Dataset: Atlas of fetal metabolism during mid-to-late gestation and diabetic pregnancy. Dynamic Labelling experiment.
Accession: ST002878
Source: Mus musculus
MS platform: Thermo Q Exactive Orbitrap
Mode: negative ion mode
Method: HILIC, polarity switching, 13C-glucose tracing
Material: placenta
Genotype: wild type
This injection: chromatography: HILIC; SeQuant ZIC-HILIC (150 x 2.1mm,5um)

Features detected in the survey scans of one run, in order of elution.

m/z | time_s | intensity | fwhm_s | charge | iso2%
568.0559 | 579 | 2.2e6 | 16 | 1 | 26
527.9694 | 579 | 6.3e5 | 16 | 1 | -
230.9959 | 579 | 5.0e5 | 16 | 1 | -
625.9458 | 579 | 3.7e5 | 16 | 1 | -
587.0279 | 579 | 2.6e5 | 16 | 1 | -
402.9938 | 582 | 1.6e6 | 13 | 1 | 4
362.0498 | 585 | 1.4e6 | 14 | 1 | -
194.9048 | 585 | 8.7e5 | 44 | - | -
116.9272 | 585 | 7.5e5 | 17 | - | -
259.0218 | 592 | 4.6e6 | 13 | 1 | 10
425.0796 | 592 | 3.2e6 | 13 | 1 | 7
94.9793 | 592 | 1.8e6 | 40 | - | -
265.0419 | 592 | 6.9e5 | 13 | - | -
262.0318 | 592 | 5.6e5 | 13 | 1 | 18
262.9624 | 592 | 4.6e5 | 16 | 1 | -
336.9990 | 592 | 3.4e5 | 13 | 1 | -
447.0613 | 592 | 2.8e5 | 13 | - | -
317.0981 | 592 | 2.6e5 | 13 | - | -
241.0587 | 595 | 3.5e5 | 23 | 1 | -
174.9457 | 599 | 7.8e5 | 40 | - | -
254.9810 | 599 | 6.8e5 | 20 | 1 | 4
234.9128 | 599 | 5.3e5 | 37 | - | -
252.9236 | 599 | 2.8e5 | 37 | - | -
184.9845 | 602 | 2.2e6 | 27 | 1 | 5
187.9946 | 602 | 6.1e5 | 27 | - | -
275.0877 | 602 | 4.7e5 | 14 | - | -
139.0057 | 602 | 3.3e5 | 44 | - | -
226.9409 | 605 | 5.6e5 | 17 | 1 | 10
303.0826 | 605 | 5.1e5 | 17 | - | -
285.0722 | 605 | 3.2e5 | 14 | - | -
146.0446 | 609 | 2.8e6 | 14 | 1 | -
128.0340 | 609 | 7.2e5 | 14 | 1 | -
172.9567 | 609 | 4.2e5 | 38 | - | -
190.0346 | 609 | 3.7e5 | 14 | - | -
102.0547 | 609 | 3.7e5 | 14 | - | -
154.9461 | 609 | 3.0e5 | 38 | - | -
88.9866 | 612 | 5.7e5 | 10 | - | -
289.0672 | 612 | 5.1e5 | 14 | - | -
271.0566 | 612 | 4.9e5 | 14 | - | -
96.9588 | 616 | 8.9e5 | 24 | - | -
288.9491 | 619 | 9.9e5 | 14 | - | -
210.9713 | 619 | 4.2e5 | 14 | - | -
366.9257 | 619 | 2.5e5 | 14 | 1 | -
166.9738 | 626 | 8.4e5 | 13 | - | -
588.0733 | 626 | 3.8e5 | 17 | 1 | -
353.0034 | 626 | 3.5e5 | 13 | - | -
138.9693 | 626 | 2.5e5 | 13 | - | -
194.9263 | 629 | 1.8e6 | 13 | - | -
174.9362 | 629 | 1.6e6 | 13 | - | -
252.9140 | 629 | 1.4e6 | 13 | - | -
216.9084 | 629 | 8.8e5 | 13 | - | -
98.9545 | 629 | 8.7e5 | 13 | - | -
118.9406 | 629 | 5.3e5 | 20 | - | -
611.1429 | 633 | 1.7e7 | 13 | 1 | 10
709.1102 | 633 | 2.5e6 | 10 | 1 | 17
305.0680 | 633 | 2.5e6 | 13 | 2 | -
94.9793 | 633 | 1.8e6 | 34 | - | -
633.1248 | 633 | 1.3e6 | 16 | 1 | 11
731.0927 | 633 | 6.0e5 | 17 | 1 | -
667.0628 | 633 | 2.8e5 | 13 | 1 | 61
482.9599 | 636 | 1.0e6 | 16 | 1 | 4
655.1067 | 636 | 3.1e5 | 16 | 1 | 10
261.0722 | 639 | 5.7e5 | 10 | - | -
124.0060 | 639 | 2.9e5 | 23 | - | -
234.9128 | 639 | 2.5e5 | 13 | - | -
129.0180 | 643 | 8.7e5 | 13 | - | -
113.0140 | 643 | 4.5e5 | 10 | - | -
442.0158 | 643 | 4.5e5 | 17 | 1 | -
94.9793 | 646 | 1.9e6 | 16 | - | -
173.0079 | 646 | 7.9e5 | 20 | - | -
85.0281 | 646 | 3.0e5 | 20 | - | -
130.0213 | 646 | 2.8e5 | 20 | - | -
191.0185 | 649 | 2.2e7 | 20 | - | -
192.0219 | 649 | 6.5e6 | 20 | - | -
193.0252 | 649 | 6.1e6 | 20 | - | -
111.0074 | 649 | 4.5e6 | 20 | - | -
194.0286 | 649 | 1.9e6 | 20 | - | -
112.0107 | 649 | 1.7e6 | 20 | - | -
113.0141 | 649 | 9.5e5 | 13 | - | -
294.9925 | 649 | 6.8e5 | 23 | 1 | 26
195.0321 | 649 | 6.2e5 | 20 | 1 | 3
87.0074 | 649 | 4.6e5 | 20 | - | -
372.9693 | 649 | 3.6e5 | 20 | 1 | 27
640.1382 | 649 | 3.1e5 | 16 | 1 | 9
114.0174 | 649 | 2.7e5 | 20 | - | -
604.0682 | 656 | 1.1e6 | 16 | 1 | 19
610.0881 | 656 | 2.8e5 | 16 | - | -
174.9457 | 662 | 3.4e5 | 36 | - | -
338.9877 | 665 | 5.5e5 | 19 | 1 | 12
159.1126 | 675 | 2.7e5 | 20 | 1 | -
94.9793 | 678 | 2.0e6 | 39 | - | -
139.0057 | 685 | 2.5e5 | 220 | - | -
94.9793 | 695 | 1.9e6 | 23 | - | -
124.0061 | 695 | 7.2e5 | 50 | 1 | -
521.9818 | 698 | 3.0e5 | 17 | 1 | -
272.8826 | 698 | 2.9e5 | 149 | - | -
323.1451 | 708 | 5.5e5 | 16 | 1 | -
145.0968 | 715 | 1.5e7 | 16 | 1 | -
313.1850 | 715 | 1.5e6 | 23 | 1 | -
319.0625 | 715 | 8.4e5 | 20 | 1 | 6
169.0970 | 715 | 6.1e5 | 260 | 1 | -
185.0895 | 715 | 4.4e5 | 23 | 1 | -
170.9956 | 715 | 3.2e5 | 244 | - | -
265.0564 | 715 | 3.0e5 | 20 | 1 | -
232.9238 | 731 | 5.5e5 | 197 | - | -
76.9687 | 734 | 4.8e5 | 955 | - | -
173.1032 | 741 | 4.5e6 | 20 | 1 | 1
131.0813 | 741 | 1.8e6 | 20 | 1 | -
195.0852 | 741 | 8.5e5 | 20 | 1 | 2
178.0586 | 741 | 5.7e5 | 20 | 1 | -
369.1969 | 741 | 4.4e5 | 13 | 1 | -
235.0779 | 741 | 3.1e5 | 20 | 1 | -
172.9567 | 744 | 2.5e6 | 204 | - | -
154.9461 | 744 | 1.9e6 | 201 | - | -
194.9048 | 754 | 1.8e6 | 160 | - | -
320.0615 | 758 | 7.1e5 | 13 | 1 | -
302.0510 | 758 | 6.1e5 | 16 | 1 | -
342.0432 | 758 | 3.3e5 | 16 | - | -
187.1189 | 764 | 7.8e5 | 16 | 1 | -
116.9272 | 771 | 1.6e6 | 173 | - | -
195.9047 | 771 | 2.9e5 | 153 | - | -
94.9793 | 825 | 2.2e6 | 20 | - | -
166.0531 | 841 | 2.3e6 | 377 | - | -
94.9793 | 845 | 2.3e6 | 160 | - | -
94.9793 | 859 | 2.2e6 | 24 | - | -
100.9842 | 919 | 1.8e6 | 27 | - | -
612.7945 | 926 | 1.2e6 | 27 | 1 | 3
718.7588 | 926 | 7.9e5 | 27 | - | -
347.8847 | 926 | 7.7e5 | 34 | 1 | -
367.8808 | 926 | 7.5e5 | 30 | 1 | -
632.7908 | 926 | 5.4e5 | 27 | 1 | -
559.8124 | 926 | 4.3e5 | 27 | 1 | -
824.7230 | 929 | 1.0e6 | 27 | 1 | 4
930.6870 | 929 | 7.2e5 | 24 | 1 | 5
665.7767 | 929 | 5.2e5 | 24 | 1 | -
685.7727 | 929 | 4.7e5 | 24 | 1 | -
738.7550 | 929 | 3.5e5 | 24 | 1 | -
579.8087 | 929 | 3.5e5 | 27 | - | -
771.7408 | 929 | 3.3e5 | 24 | 1 | -
897.7014 | 929 | 2.8e5 | 24 | 1 | -
844.7191 | 929 | 2.5e5 | 24 | 1 | -
791.7370 | 929 | 2.5e5 | 24 | 1 | -
162.9588 | 932 | 1.4e7 | 17 | 1 | 1
228.9309 | 932 | 1.4e7 | 17 | 1 | 1
122.9662 | 932 | 1.2e7 | 17 | 1 | 1
188.9381 | 932 | 6.8e6 | 17 | 1 | 1
140.9767 | 932 | 5.1e6 | 20 | 1 | 1
100.9842 | 932 | 4.6e6 | 13 | 1 | 1
334.8952 | 932 | 4.5e6 | 20 | 1 | 2
400.8666 | 932 | 4.1e6 | 30 | 1 | 2
294.9027 | 932 | 3.7e6 | 17 | 1 | 2
206.9488 | 932 | 2.9e6 | 17 | 1 | 1
277.9239 | 932 | 1.9e6 | 17 | 1 | 2
171.9591 | 932 | 1.7e6 | 17 | - | -
268.9236 | 932 | 1.7e6 | 17 | 1 | -
440.8591 | 932 | 1.4e6 | 43 | 1 | 3
312.9134 | 932 | 1.4e6 | 20 | 1 | 2
184.9667 | 932 | 1.2e6 | 20 | 1 | -
237.9312 | 932 | 1.2e6 | 17 | 1 | -
166.9560 | 932 | 1.1e6 | 17 | - | -
96.9869 | 932 | 8.2e5 | 17 | - | -
343.8953 | 932 | 8.0e5 | 20 | 1 | -
506.8303 | 932 | 7.4e5 | 44 | 1 | 3
80.0104 | 932 | 6.9e5 | 20 | - | -
145.9821 | 932 | 6.5e5 | 17 | 1 | -
546.8230 | 932 | 4.6e5 | 44 | 1 | 4
286.9243 | 932 | 2.8e5 | 17 | - | -
180.9594 | 932 | 2.6e5 | 17 | - | -
877.7049 | 932 | 2.5e5 | 24 | 1 | -
144.9740 | 939 | 5.3e5 | 37 | - | -
204.9122 | 946 | 1.0e6 | 17 | - | -
244.9049 | 946 | 7.5e5 | 14 | - | -
416.8407 | 946 | 7.0e5 | 11 | - | -
310.8768 | 946 | 5.8e5 | 11 | - | -
350.8690 | 946 | 5.0e5 | 11 | - | -
260.8790 | 950 | 5.3e5 | 14 | - | -
342.8243 | 950 | 4.7e5 | 10 | - | -
72.9683 | 953 | 1.4e6 | 10 | - | -
138.9401 | 953 | 1.0e6 | 27 | - | -
156.9507 | 953 | 3.0e5 | 31 | - | -
220.8863 | 957 | 2.6e6 | 27 | 1 | 13
276.8529 | 957 | 7.5e5 | 31 | 1 | 21
358.7984 | 957 | 5.9e5 | 31 | 1 | 31
414.7647 | 957 | 3.8e5 | 27 | - | -
496.7100 | 957 | 3.4e5 | 27 | - | -
182.9301 | 957 | 2.7e5 | 27 | - | -
116.9582 | 960 | 1.2e7 | 20 | 1 | 7
236.8603 | 960 | 1.1e7 | 14 | 1 | 20
160.9481 | 960 | 4.4e6 | 24 | 1 | 6
139.9742 | 960 | 3.3e6 | 20 | - | -
154.9141 | 960 | 2.8e6 | 14 | 1 | 12
198.9041 | 960 | 2.8e6 | 14 | 1 | 15
95.9843 | 960 | 2.7e6 | 20 | - | -
72.9683 | 960 | 2.3e6 | 13 | - | -
292.8269 | 960 | 2.2e6 | 14 | 1 | 29
374.7722 | 960 | 1.3e6 | 17 | 1 | 34
430.7383 | 960 | 6.8e5 | 17 | 1 | 40
336.8165 | 960 | 6.3e5 | 17 | 1 | 30
216.9148 | 960 | 6.0e5 | 20 | - | -
301.8271 | 960 | 5.5e5 | 17 | - | -
